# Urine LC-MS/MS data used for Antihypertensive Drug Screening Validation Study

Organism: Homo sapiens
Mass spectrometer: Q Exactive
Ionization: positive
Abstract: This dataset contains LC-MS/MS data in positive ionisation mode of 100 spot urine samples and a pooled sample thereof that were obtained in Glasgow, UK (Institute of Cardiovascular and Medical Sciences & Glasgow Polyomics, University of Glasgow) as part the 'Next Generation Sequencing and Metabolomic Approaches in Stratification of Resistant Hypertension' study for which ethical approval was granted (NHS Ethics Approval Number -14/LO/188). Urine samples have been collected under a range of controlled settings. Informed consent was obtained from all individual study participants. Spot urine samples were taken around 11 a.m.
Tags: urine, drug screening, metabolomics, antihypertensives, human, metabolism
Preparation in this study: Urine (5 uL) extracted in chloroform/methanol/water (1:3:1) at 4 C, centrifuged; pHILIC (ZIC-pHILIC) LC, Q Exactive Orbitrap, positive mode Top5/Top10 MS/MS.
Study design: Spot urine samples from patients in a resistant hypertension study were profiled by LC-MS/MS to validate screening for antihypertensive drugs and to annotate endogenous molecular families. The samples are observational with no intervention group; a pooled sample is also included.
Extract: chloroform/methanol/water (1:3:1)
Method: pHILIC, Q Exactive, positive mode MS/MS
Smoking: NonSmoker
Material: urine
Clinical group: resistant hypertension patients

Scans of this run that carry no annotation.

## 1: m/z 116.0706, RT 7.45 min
major, over 25%: 55.018	70.065	71.049	98.060	116.071. moderate, 5 to 25%: 55.055	57.034. minor, up to 5%: 99.044.

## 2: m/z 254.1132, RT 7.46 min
major, over 25%: 80.050	237.087. moderate, 5 to 25%: 53.039	62.929	68.050	84.044	96.044	108.044	118.065	163.087	191.082	230.993	254.113.

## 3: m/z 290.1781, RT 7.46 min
major, over 25%: 67.054	79.055	81.070	85.029	91.054	93.070	135.117	177.127	195.139. moderate, 5 to 25%: 53.039	55.054	60.081	69.070	71.049	83.085	85.064	95.049	95.086	105.070	107.086	117.070	131.086	133.102	149.133	159.118	213.149	273.151. minor, up to 5%: 84.081.

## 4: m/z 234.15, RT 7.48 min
major, over 25%: 62.929	187.883	210.900. moderate, 5 to 25%: 169.871.

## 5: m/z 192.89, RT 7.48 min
major, over 25%: 59.049	152.066. moderate, 5 to 25%: 110.036	111.039	151.062.

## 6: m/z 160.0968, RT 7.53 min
major, over 25%: 100.075	142.086. moderate, 5 to 25%: 56.050	68.050	70.065	86.060	96.081	160.096. minor, up to 5%: 55.054.

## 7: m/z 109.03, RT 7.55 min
major, over 25%: 62.990	65.006	109.032.

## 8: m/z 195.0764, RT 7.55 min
major, over 25%: 92.050	120.044. moderate, 5 to 25%: 65.039.

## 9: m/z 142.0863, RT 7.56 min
major, over 25%: 68.050	96.081	142.087. moderate, 5 to 25%: 56.050.

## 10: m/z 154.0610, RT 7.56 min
major, over 25%: 68.013	95.024	112.051	136.051	154.061. moderate, 5 to 25%: 69.045	126.055	127.059. minor, up to 5%: 80.049	108.044	110.060	110.071	111.063.

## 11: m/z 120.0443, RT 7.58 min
major, over 25%: 65.039	92.050	120.044.

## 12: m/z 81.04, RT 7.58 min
major, over 25%: 53.998	54.034.

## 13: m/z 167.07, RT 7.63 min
major, over 25%: 85.065. moderate, 5 to 25%: 57.034	57.070	67.055	149.063. minor, up to 5%: 103.075.

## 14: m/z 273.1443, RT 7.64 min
major, over 25%: 81.070	84.044	101.071	109.064. moderate, 5 to 25%: 56.050	79.054	82.029	83.060	84.081	85.029	129.065	130.050	255.135.

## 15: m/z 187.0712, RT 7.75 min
major, over 25%: 86.060	95.060	96.069	97.076	123.055	125.071	141.066	142.087	169.060	187.072. moderate, 5 to 25%: 68.050	70.065	81.045	84.045	96.081	128.070	129.074. minor, up to 5%: 69.033	82.065	146.082.

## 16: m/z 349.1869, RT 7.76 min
major, over 25%: 130.066. moderate, 5 to 25%: 84.045	129.065	147.077	158.060	176.043	304.128. minor, up to 5%: 103.055.

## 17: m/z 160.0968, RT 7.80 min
major, over 25%: 68.050	96.081	100.075	142.086. moderate, 5 to 25%: 55.054	56.050	70.065	114.091	160.096.

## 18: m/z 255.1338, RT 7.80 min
major, over 25%: 84.044	84.081	142.086	150.091	213.125	255.134. moderate, 5 to 25%: 56.050	67.054	68.050	70.065	79.054	81.070	96.044	96.081	101.071	109.064	122.097	123.055	167.117. minor, up to 5%: 53.039	80.050	82.065	85.029	129.065	130.050	130.087	132.081.

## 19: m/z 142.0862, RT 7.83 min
major, over 25%: 68.050	96.081	142.087. moderate, 5 to 25%: 56.050.

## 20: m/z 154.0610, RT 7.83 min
major, over 25%: 68.013	95.024	112.050	136.050	154.061. moderate, 5 to 25%: 69.045.

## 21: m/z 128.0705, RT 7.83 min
major, over 25%: 82.065	86.060	128.071. moderate, 5 to 25%: 55.055	57.045	87.026	100.075. minor, up to 5%: 69.033.

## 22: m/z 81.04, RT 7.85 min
major, over 25%: 53.998	54.034.

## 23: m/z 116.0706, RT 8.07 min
major, over 25%: 55.018	70.065	98.060	116.071. moderate, 5 to 25%: 55.054	69.033	72.045.

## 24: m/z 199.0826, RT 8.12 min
major, over 25%: 69.070	70.065	156.065	171.088. moderate, 5 to 25%: 57.045	84.055	110.034	111.116	112.076	139.037	158.081	181.073	199.083. minor, up to 5%: 55.055	115.087.

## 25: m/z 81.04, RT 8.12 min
major, over 25%: 53.998	54.034.

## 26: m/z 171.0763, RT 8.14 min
major, over 25%: 95.060	96.068	97.076	125.071	171.075. moderate, 5 to 25%: 81.045	125.108. minor, up to 5%: 68.050.

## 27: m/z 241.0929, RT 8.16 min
major, over 25%: 110.035	128.045. moderate, 5 to 25%: 55.029	57.034	58.065	67.018	84.080	127.062	136.050.

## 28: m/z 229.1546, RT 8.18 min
major, over 25%: 70.065	142.087	229.153. moderate, 5 to 25%: 58.065	60.081	96.081. minor, up to 5%: 114.055.

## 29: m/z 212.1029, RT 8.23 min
major, over 25%: 95.061	96.068	109.076	136.087	212.102. moderate, 5 to 25%: 58.066	68.049	72.081	81.045	83.060	90.092	97.076	107.060	123.011	124.086	126.102	153.066	166.097	167.057	168.113	170.092	194.093. minor, up to 5%: 110.036	171.077.

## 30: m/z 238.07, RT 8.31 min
major, over 25%: 64.927	191.878	214.894	238.071. moderate, 5 to 25%: 94.065	148.076	150.054	164.071	166.087	176.072	192.064	194.082. minor, up to 5%: 173.870.

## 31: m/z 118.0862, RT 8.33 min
major, over 25%: 72.081	82.065	100.075	118.086. moderate, 5 to 25%: 56.050	57.057	70.065	80.050.

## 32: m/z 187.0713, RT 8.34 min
major, over 25%: 86.060. moderate, 5 to 25%: 95.060	96.068	97.076	123.055	125.071	141.065	146.082	169.060	187.072. minor, up to 5%: 69.034	87.044.

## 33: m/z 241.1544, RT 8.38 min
major, over 25%: 58.065	241.153. moderate, 5 to 25%: 70.065	84.081	196.096. minor, up to 5%: 67.054	84.044	98.096	128.045	128.107.

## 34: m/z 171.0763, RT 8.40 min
major, over 25%: 95.060	96.069	97.076	125.071	171.075. moderate, 5 to 25%: 81.045. minor, up to 5%: 125.107.

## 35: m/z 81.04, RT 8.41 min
major, over 25%: 53.998	54.034.

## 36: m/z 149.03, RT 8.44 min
major, over 25%: 125.998	131.016. moderate, 5 to 25%: 62.929	62.990	68.026	73.065	103.021. minor, up to 5%: 53.003.

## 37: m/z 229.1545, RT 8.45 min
major, over 25%: 70.065	142.087	229.153. moderate, 5 to 25%: 58.065	60.081	96.081. minor, up to 5%: 114.055	114.091.

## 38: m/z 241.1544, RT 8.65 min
major, over 25%: 58.065	241.153. moderate, 5 to 25%: 70.065	84.081	196.096. minor, up to 5%: 98.096	128.107.

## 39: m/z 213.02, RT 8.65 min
major, over 25%: 131.016	149.026. moderate, 5 to 25%: 62.990	68.026	103.022	172.079	196.059.

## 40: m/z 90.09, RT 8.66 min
major, over 25%: 72.081	90.091. moderate, 5 to 25%: 70.065.

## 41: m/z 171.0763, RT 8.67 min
major, over 25%: 95.060	96.068	125.071	171.075. moderate, 5 to 25%: 97.076. minor, up to 5%: 68.050	81.045.

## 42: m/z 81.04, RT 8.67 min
major, over 25%: 53.998	54.034.

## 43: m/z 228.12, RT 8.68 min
major, over 25%: 114.066	115.069. moderate, 5 to 25%: 115.062.

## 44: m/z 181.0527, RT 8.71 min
major, over 25%: 69.034	163.041. moderate, 5 to 25%: 56.965	71.049	75.026	87.026	99.044	133.032	140.054	181.053. minor, up to 5%: 61.029	115.039	142.832.

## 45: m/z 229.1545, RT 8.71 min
major, over 25%: 70.065	142.087	229.153. moderate, 5 to 25%: 58.065	60.081	96.081. minor, up to 5%: 114.055.

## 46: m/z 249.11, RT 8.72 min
major, over 25%: 136.048. moderate, 5 to 25%: 114.067.

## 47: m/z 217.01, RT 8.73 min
major, over 25%: 62.929	193.998. moderate, 5 to 25%: 72.081	122.961	123.982	217.014.

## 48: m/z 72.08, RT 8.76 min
major, over 25%: 72.081. moderate, 5 to 25%: 55.054	57.057. minor, up to 5%: 50.374	51.791	58.045	62.679	65.780.

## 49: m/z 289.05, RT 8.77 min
major, over 25%: 62.929	114.066	193.998	289.048. moderate, 5 to 25%: 112.050	122.962	123.982	175.986	217.014.

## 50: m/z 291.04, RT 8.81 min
major, over 25%: 64.928	195.997	291.044. moderate, 5 to 25%: 112.051	124.959	125.980	177.987	219.014. minor, up to 5%: 111.964.

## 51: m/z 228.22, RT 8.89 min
major, over 25%: 114.066	115.070. moderate, 5 to 25%: 115.062.
